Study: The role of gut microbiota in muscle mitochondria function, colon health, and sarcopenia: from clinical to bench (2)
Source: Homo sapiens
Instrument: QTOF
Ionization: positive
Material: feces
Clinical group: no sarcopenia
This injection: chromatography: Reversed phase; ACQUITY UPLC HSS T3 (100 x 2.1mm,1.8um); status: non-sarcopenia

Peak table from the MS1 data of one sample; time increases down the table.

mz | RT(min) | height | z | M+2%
239.099 | 1.87 | 3.0e2 | - | -
261.144 | 1.88 | 9.5e2 | - | -
190.124 | 1.88 | 7.9e2 | - | -
102.969 | 1.88 | 7.4e2 | - | -
125.026 | 1.88 | 5.2e2 | - | -
278.159 | 1.88 | 4.8e2 | - | -
283.127 | 1.88 | 4.4e2 | - | -
192.102 | 1.88 | 3.0e2 | - | -
187.064 | 1.89 | 1.0e3 | - | -
70.981 | 1.89 | 8.7e2 | - | -
139.075 | 1.89 | 4.6e2 | - | -
304.185 | 1.89 | 4.0e2 | - | -
207.148 | 1.89 | 3.7e2 | - | -
118.086 | 1.89 | 3.5e2 | - | -
228.105 | 1.89 | 3.5e2 | - | -
217.039 | 1.89 | 3.3e2 | - | -
210.113 | 1.89 | 1.3e3 | - | -
269.113 | 1.89 | 1.1e3 | - | -
204.102 | 1.89 | 6.2e2 | - | -
288.123 | 1.89 | 5.2e2 | - | -
203.057 | 1.89 | 4.3e2 | - | -
197.080 | 1.89 | 3.3e2 | - | -
141.005 | 1.89 | 2.6e2 | - | -
265.118 | 1.90 | 9.5e2 | - | -
292.159 | 1.90 | 3.8e2 | - | -
138.092 | 1.90 | 3.7e2 | - | -
74.060 | 1.90 | 3.3e2 | - | -
195.113 | 1.91 | 1.2e3 | - | -
99.980 | 1.91 | 9.1e2 | - | -
266.149 | 1.91 | 7.7e2 | - | -
268.117 | 1.91 | 5.7e2 | - | -
307.165 | 1.91 | 5.1e2 | - | -
108.045 | 1.91 | 4.8e2 | - | -
308.163 | 1.91 | 4.2e2 | - | -
222.076 | 1.91 | 3.4e2 | - | -
231.170 | 1.91 | 2.9e2 | - | -
129.055 | 1.92 | 1.3e3 | - | -
174.092 | 1.92 | 9.4e2 | - | -
186.092 | 1.92 | 7.3e2 | - | -
243.170 | 1.92 | 6.9e2 | - | -
83.050 | 1.92 | 5.7e2 | - | -
249.124 | 1.92 | 5.6e2 | - | -
260.126 | 1.92 | 3.9e2 | - | -
240.126 | 1.92 | 3.8e2 | - | -
142.953 | 1.92 | 3.5e2 | - | -
240.087 | 1.92 | 3.4e2 | - | -
239.089 | 1.92 | 2.9e2 | - | -
160.076 | 1.92 | 2.8e2 | - | -
136.112 | 1.93 | 1.3e3 | - | -
258.218 | 1.93 | 1.1e3 | - | -
229.155 | 1.93 | 9.4e2 | - | -
282.150 | 1.93 | 5.7e2 | - | -
337.140 | 1.93 | 5.7e2 | - | -
266.104 | 1.93 | 4.3e2 | - | -
221.128 | 1.93 | 4.0e2 | - | -
287.993 | 1.93 | 4.0e2 | - | -
194.997 | 1.93 | 3.8e2 | - | -
199.096 | 1.93 | 3.7e2 | - | -
195.149 | 1.93 | 3.1e2 | - | -
278.105 | 1.93 | 3.0e2 | - | -
290.171 | 1.94 | 6.3e2 | - | -
236.128 | 1.94 | 5.4e2 | - | -
266.108 | 1.94 | 4.6e2 | - | -
269.982 | 1.94 | 4.4e2 | - | -
177.951 | 1.94 | 3.7e2 | - | -
115.953 | 1.94 | 3.3e2 | - | -
173.129 | 1.94 | 7.4e2 | - | -
247.110 | 1.94 | 5.6e2 | - | -
126.022 | 1.94 | 5.1e2 | - | -
317.181 | 1.94 | 3.5e2 | - | -
134.097 | 1.95 | 1.1e3 | - | -
273.029 | 1.95 | 6.7e2 | - | -
200.106 | 1.95 | 6.6e2 | - | -
200.034 | 1.95 | 4.8e2 | - | -
310.128 | 1.95 | 2.8e2 | - | -
144.066 | 1.95 | 2.8e2 | - | -
211.118 | 1.96 | 1.1e3 | - | -
222.112 | 1.96 | 1.1e3 | - | -
274.176 | 1.96 | 5.2e2 | - | -
112.991 | 1.96 | 5.0e2 | - | -
82.066 | 1.96 | 4.3e2 | - | -
208.080 | 1.96 | 4.1e2 | - | -
282.191 | 1.96 | 3.5e2 | - | -
91.055 | 1.96 | 2.6e2 | - | -
220.097 | 1.97 | 1.0e3 | - | -
292.155 | 1.97 | 7.6e2 | - | -
69.516 | 1.97 | 4.0e2 | - | -
177.102 | 1.97 | 3.9e2 | - | -
187.977 | 1.97 | 3.9e2 | - | -
237.098 | 1.97 | 3.5e2 | - | -
256.117 | 1.98 | 3.5e2 | - | -
271.128 | 1.98 | 2.5e2 | - | -
164.108 | 1.99 | 1.1e3 | - | -
208.134 | 1.99 | 7.6e2 | - | -
185.092 | 1.99 | 5.5e2 | - | -
282.142 | 1.99 | 4.1e2 | - | -
224.129 | 1.99 | 4.1e2 | - | -
206.118 | 1.99 | 2.9e2 | - | -
321.145 | 1.99 | 2.4e2 | - | -
278.138 | 2.00 | 9.4e2 | - | -
448.203 | 2.00 | 7.2e2 | - | -
332.149 | 2.00 | 6.7e2 | - | -
164.053 | 2.00 | 5.4e2 | - | -
297.145 | 2.00 | 4.8e2 | - | -
250.108 | 2.00 | 3.7e2 | - | -
140.071 | 2.00 | 3.7e2 | - | -
239.141 | 2.00 | 3.4e2 | - | -
220.132 | 2.00 | 2.9e2 | - | -
223.144 | 2.01 | 9.0e2 | - | -
253.154 | 2.01 | 8.5e2 | - | -
180.063 | 2.01 | 4.1e2 | - | -
209.129 | 2.01 | 4.1e2 | - | -
238.071 | 2.01 | 2.4e2 | - | -
279.134 | 2.02 | 1.1e3 | - | -
257.149 | 2.02 | 1.1e3 | - | -
309.181 | 2.02 | 7.3e2 | - | -
156.066 | 2.02 | 7.0e2 | - | -
212.023 | 2.02 | 5.4e2 | - | -
89.060 | 2.02 | 5.3e2 | - | -
86.061 | 2.02 | 5.2e2 | - | -
158.082 | 2.02 | 4.6e2 | - | -
118.086 | 2.02 | 4.5e2 | - | -
285.146 | 2.02 | 4.4e2 | - | -
96.962 | 2.02 | 2.9e2 | - | -
160.097 | 2.03 | 9.9e2 | - | -
207.113 | 2.03 | 6.8e2 | - | -
233.080 | 2.03 | 6.1e2 | - | -
223.108 | 2.03 | 5.0e2 | - | -
332.217 | 2.03 | 4.5e2 | - | -
111.984 | 2.03 | 4.5e2 | - | -
152.986 | 2.03 | 4.2e2 | - | -
177.013 | 2.03 | 4.2e2 | - | -
283.128 | 2.03 | 3.5e2 | - | -
229.118 | 2.03 | 3.3e2 | - | -
261.144 | 2.04 | 1.0e3 | - | -
245.982 | 2.04 | 7.0e2 | - | -
124.991 | 2.04 | 3.7e2 | - | -
274.110 | 2.04 | 2.8e2 | - | -
304.118 | 2.04 | 7.1e2 | - | -
90.056 | 2.05 | 8.1e2 | - | -
137.027 | 2.05 | 6.1e2 | - | -
461.209 | 2.05 | 4.5e2 | - | -
359.264 | 2.05 | 3.9e2 | - | -
280.119 | 2.05 | 3.4e2 | - | -
204.065 | 2.05 | 3.3e2 | - | -
258.069 | 2.06 | 1.1e3 | - | -
202.107 | 2.06 | 9.6e2 | - | -
113.964 | 2.06 | 7.0e2 | - | -
176.070 | 2.06 | 6.0e2 | - | -
222.076 | 2.06 | 5.6e2 | - | -
184.097 | 2.06 | 5.6e2 | - | -
219.113 | 2.06 | 4.8e2 | - | -
200.106 | 2.06 | 3.7e2 | - | -
215.139 | 2.06 | 3.4e2 | - | -
308.197 | 2.06 | 3.0e2 | - | -
283.166 | 2.06 | 2.8e2 | - | -
352.146 | 2.06 | 2.8e2 | - | -
299.170 | 2.07 | 9.9e2 | - | -
200.023 | 2.07 | 3.5e2 | - | -
141.005 | 2.07 | 3.5e2 | - | -
365.134 | 2.07 | 3.4e2 | - | -
200.092 | 2.07 | 3.1e2 | - | -
126.092 | 2.08 | 7.3e2 | - | -
98.060 | 2.08 | 4.7e2 | - | -
208.096 | 2.08 | 3.8e2 | - | -
254.148 | 2.08 | 3.5e2 | - | -
196.952 | 2.08 | 3.4e2 | - | -
290.103 | 2.08 | 3.4e2 | - | -
354.152 | 2.09 | 1.0e3 | - | -
187.087 | 2.09 | 5.6e2 | - | -
252.129 | 2.09 | 3.0e2 | - | -
333.146 | 2.09 | 2.9e2 | - | -
159.970 | 2.09 | 2.6e2 | - | -
222.113 | 2.09 | 7.7e2 | - | -
234.122 | 2.09 | 5.8e2 | - | -
366.165 | 2.09 | 5.5e2 | - | -
254.175 | 2.09 | 5.5e2 | - | -
269.186 | 2.09 | 5.0e2 | - | -
182.117 | 2.09 | 4.3e2 | - | -
194.081 | 2.09 | 3.8e2 | - | -
457.130 | 2.09 | 3.6e2 | - | -
168.066 | 2.09 | 3.1e2 | - | -
204.068 | 2.10 | 1.3e3 | - | -
255.133 | 2.10 | 1.2e3 | - | -
254.103 | 2.10 | 7.7e2 | - | -
53.020 | 2.10 | 6.0e2 | - | -
292.120 | 2.10 | 4.0e2 | - | -
155.070 | 2.10 | 3.8e2 | - | -
291.137 | 2.10 | 3.7e2 | - | -
114.092 | 2.10 | 3.7e2 | - | -
245.186 | 2.10 | 3.6e2 | - | -
205.099 | 2.10 | 3.4e2 | - | -
276.126 | 2.10 | 3.2e2 | - | -
345.212 | 2.10 | 3.1e2 | - | -
321.145 | 2.10 | 3.1e2 | - | -
213.123 | 2.11 | 1.1e3 | - | -
277.118 | 2.11 | 6.0e2 | - | -
302.206 | 2.11 | 5.6e2 | - | -
119.016 | 2.11 | 5.3e2 | - | -
104.993 | 2.11 | 4.6e2 | - | -
